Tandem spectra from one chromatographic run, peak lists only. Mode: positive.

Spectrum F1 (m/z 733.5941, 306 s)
184.073 24; 675.543 100; 733.597 21

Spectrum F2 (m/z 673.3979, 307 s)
184.072 76; 184.089 18; 614.165 13; 615.177 100; 655.522 47; 656.434 41
656.486 27; 673.402 31

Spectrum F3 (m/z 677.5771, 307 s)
184.073 100; 185.076 39; 186.077 18; 617.177 11; 659.539 5

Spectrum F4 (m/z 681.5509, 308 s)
468.470 2; 474.476 1; 498.485 12; 621.313 7; 622.474 28; 681.552 100

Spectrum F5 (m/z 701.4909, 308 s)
184.072 100; 517.477 8; 518.442 5; 518.467 4; 641.439 4; 641.486 6
642.462 21; 642.487 7; 683.517 12; 701.487 72

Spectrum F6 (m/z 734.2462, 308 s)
184.073 22; 616.177 100; 674.231 22; 675.543 12; 676.546 80; 734.248 9

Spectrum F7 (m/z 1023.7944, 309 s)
184.072 23; 262.257 5; 263.254 5; 518.487 14; 519.513 15; 638.427 12
638.475 5; 675.534 100; 675.570 22; 681.533 11; 686.524 6; 697.496 11
697.521 57; 697.547 28; 698.514 9; 698.546 7; 843.577 7; 963.465 9
1005.648 30; 1023.799 73

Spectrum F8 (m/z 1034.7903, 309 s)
514.454 5; 638.449 16; 697.523 100; 698.529 10; 1034.789 68

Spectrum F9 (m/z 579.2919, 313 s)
301.141 100; 579.293 22

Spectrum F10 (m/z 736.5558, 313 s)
184.073 14; 618.183 6; 678.507 100; 736.557 30

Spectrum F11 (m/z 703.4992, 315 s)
184.073 100; 185.076 42; 186.077 18; 685.549 7

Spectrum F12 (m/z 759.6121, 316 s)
184.073 22; 701.559 100; 759.609 23

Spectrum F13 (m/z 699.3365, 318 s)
119.088 6; 184.072 10; 301.137 7; 499.153 10; 516.481 12; 522.141 18
595.183 8; 639.128 9; 639.170 100; 640.446 34; 640.486 11; 657.165 17
657.193 11; 675.532 7; 675.565 11; 697.520 24

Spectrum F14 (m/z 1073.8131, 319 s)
664.472 14; 723.538 100; 724.547 7; 1073.807 74

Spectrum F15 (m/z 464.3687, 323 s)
165.089 12; 429.372 100

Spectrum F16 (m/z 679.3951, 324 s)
59.063 17; 184.073 100; 185.075 27; 186.077 9; 619.187 13

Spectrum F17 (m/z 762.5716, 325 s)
184.072 14; 704.522 100; 762.574 35

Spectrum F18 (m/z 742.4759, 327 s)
149.023 15; 184.073 91; 205.086 20; 279.159 75; 296.187 4; 352.355 6
429.373 100; 447.343 6; 447.384 10; 464.408 9; 638.168 4; 683.415 23
742.472 74

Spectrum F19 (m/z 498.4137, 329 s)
137.095 5; 165.090 61; 193.085 19; 211.096 30; 372.969 4; 449.391 5
463.378 100; 498.413 52

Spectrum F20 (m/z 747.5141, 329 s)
184.073 22; 301.140 8; 469.360 5; 689.559 100

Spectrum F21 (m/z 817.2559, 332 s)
179.107 11; 184.071 19; 219.172 15; 470.233 8; 490.272 7; 711.536 4
730.536 100; 752.525 4; 758.534 4; 759.582 16; 800.489 5; 800.513 12
800.551 6

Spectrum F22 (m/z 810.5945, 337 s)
184.073 9; 569.455 2; 625.493 1; 625.526 5; 625.552 1; 627.499 1
693.454 4; 752.519 18; 793.536 1; 806.501 4; 810.588 100

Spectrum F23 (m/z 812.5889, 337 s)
184.072 12; 754.537 100; 812.595 45

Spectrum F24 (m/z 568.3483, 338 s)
327.079 7; 383.141 15; 439.203 46; 495.264 33; 551.323 100; 568.357 14

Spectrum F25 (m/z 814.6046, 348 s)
184.074 11; 756.555 100; 814.606 27

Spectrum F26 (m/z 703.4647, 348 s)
86.097 4; 125.000 11; 184.073 100; 184.857 10; 184.968 4; 185.065 13
185.168 6; 685.565 28; 701.334 13

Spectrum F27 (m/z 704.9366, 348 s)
125.000 9; 184.073 100; 185.075 45; 686.566 15; 702.329 6

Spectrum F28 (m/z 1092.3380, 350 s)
184.074 11; 666.478 7; 703.578 100; 704.605 6; 725.563 83; 726.565 11
756.542 12; 778.522 7; 778.553 13; 1092.336 66

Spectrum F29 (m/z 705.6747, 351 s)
125.000 5; 184.073 100; 185.076 57; 186.078 29; 687.570 12; 703.329 5

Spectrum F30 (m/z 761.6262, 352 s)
184.073 22; 703.573 100; 761.619 27

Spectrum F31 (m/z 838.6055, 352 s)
184.073 10; 780.552 100; 838.604 25

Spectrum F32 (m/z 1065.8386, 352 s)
184.073 7; 542.498 4; 666.479 7; 703.574 100; 725.557 44; 726.568 5
1065.846 53

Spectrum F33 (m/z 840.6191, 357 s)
184.073 10; 782.567 100; 840.619 19

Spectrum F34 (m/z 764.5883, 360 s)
184.073 21; 337.273 5; 623.502 58; 706.536 100

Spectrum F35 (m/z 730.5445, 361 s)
125.000 5; 184.073 100; 185.076 35; 712.583 11; 728.263 6

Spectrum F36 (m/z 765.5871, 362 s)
184.073 24; 337.273 5; 623.504 8; 624.504 100; 707.541 32

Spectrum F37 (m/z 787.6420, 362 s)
184.072 23; 727.569 6; 729.588 100

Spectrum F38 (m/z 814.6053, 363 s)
184.072 13; 629.535 5; 756.552 100

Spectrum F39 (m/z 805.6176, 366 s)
184.073 24; 621.487 1; 622.489 5; 732.552 1; 746.482 6; 782.569 2
805.615 100

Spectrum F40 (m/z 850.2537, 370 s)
184.074 4; 221.079 2; 223.067 3; 266.997 3; 281.049 6; 297.078 4
341.016 6; 355.073 28; 371.103 22; 415.036 1; 429.084 10; 445.119 12
503.093 2; 503.121 3; 519.127 2; 519.149 3; 577.112 3; 732.539 3
732.580 2; 792.599 2; 804.551 2; 815.180 3; 815.213 6; 815.250 2
850.252 100

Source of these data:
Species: Homo sapiens
Study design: Plasma from bariatric weight loss clinic patients with different glycemic status (normoglycemic, pre-diabetic, diabetic) and with or without neuropathy was profiled by untargeted metabolomics. The design allows comparing glycemic groups and neuropathy status.
Sample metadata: material: plasma; clinical group: normoglycemic; neuropathy: absent; method: reversed-phase LC-MS positive mode QTOF
Title: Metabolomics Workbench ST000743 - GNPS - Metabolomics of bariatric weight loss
